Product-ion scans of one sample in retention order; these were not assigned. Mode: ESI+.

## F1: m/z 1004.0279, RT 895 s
# m/z,INTENSITY
84.0779,10.2
259.8605,5.3
399.9850,4.7
415.9170,7.9
472.6650,4.2
613.0442,6.0
740.8343,4.5
744.8142,4.9
831.8986,5.1
848.2014,5.5
878.6683,4.3
943.9833,100.0
944.9877,20.2
950.7538,4.3

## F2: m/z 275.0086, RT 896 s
# m/z,INTENSITY
150.9660,9.9
173.9602,31.8
173.9857,14.2
191.9691,100.0
192.9769,10.6
207.0175,19.3
209.9783,29.9
214.9831,34.7
215.9977,14.6
231.9793,11.7
233.9795,36.9
234.9927,14.2
244.9812,13.5
251.9931,15.3

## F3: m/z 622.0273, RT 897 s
# m/z,INTENSITY
242.9510,8.9
245.9494,10.6
288.9328,8.9
290.9232,10.6
337.3148,11.9
341.8360,8.9
351.9668,18.5
352.0380,8.9
393.9628,16.6
412.0009,22.9
455.9913,10.9
475.9909,10.3
564.8364,9.3
622.0294,100.0

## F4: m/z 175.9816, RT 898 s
# m/z,INTENSITY
90.9481,22.9
98.9741,59.6
111.9837,19.5
116.9860,37.0
132.9574,100.0
133.9574,12.8
142.9471,14.5
149.9582,17.5
150.9664,71.4
155.9752,96.6
157.9752,14.8
159.9752,11.5
167.9686,31.3
173.9827,53.2

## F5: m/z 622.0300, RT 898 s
# m/z,INTENSITY
170.9749,11.9
193.9990,9.3
204.9747,7.9
206.9670,7.7
245.9319,12.4
267.9394,7.4
304.8269,9.3
329.9625,7.7
352.9492,6.9
357.8162,7.9
393.9709,7.4
396.6960,8.7
542.8212,6.9
622.0240,100.0

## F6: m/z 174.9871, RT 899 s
# m/z,INTENSITY
84.9572,7.7
90.9472,22.1
98.9750,11.6
100.9437,8.5
111.9843,26.9
116.9829,11.4
132.9580,100.0
133.9538,8.8
142.9520,28.7
149.9372,10.6
149.9619,8.9
150.9687,63.2
155.9734,54.2
173.0739,7.7

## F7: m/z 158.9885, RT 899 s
# m/z,INTENSITY
91.0170,4.0
91.9476,3.8
92.9483,3.8
98.9741,100.0
99.9794,7.0
102.9469,4.3
103.9485,7.0
111.1185,4.6
116.9830,27.0
118.9590,6.3
132.9558,5.6
134.9971,8.3
151.9727,16.7
153.9993,4.3

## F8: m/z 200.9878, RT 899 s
# m/z,INTENSITY
98.9742,100.0
116.9840,41.6
118.9441,4.7
118.9647,8.0
128.9399,4.7
134.9943,9.9
139.9989,6.9
157.9735,14.1
158.0126,7.8
159.9694,13.7
175.9814,8.4
177.0091,15.6
177.9568,4.9
177.9769,14.9

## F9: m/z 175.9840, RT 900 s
# m/z,INTENSITY
90.9447,22.6
98.9755,51.0
100.9415,15.4
117.9310,7.7
132.9571,100.0
133.9635,12.2
134.9974,11.8
142.9531,58.9
150.9675,30.7
151.0184,7.3
155.9756,45.3
158.9921,12.6
159.9670,7.3
173.9826,15.2

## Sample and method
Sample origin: Mus musculus
MS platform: Bruker impact HD (Q-TOF)
Run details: time: embryonic day 15.5
Project: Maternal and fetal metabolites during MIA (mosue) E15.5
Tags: pregnancy, microbiome, fetomaternal, E15.5
Repository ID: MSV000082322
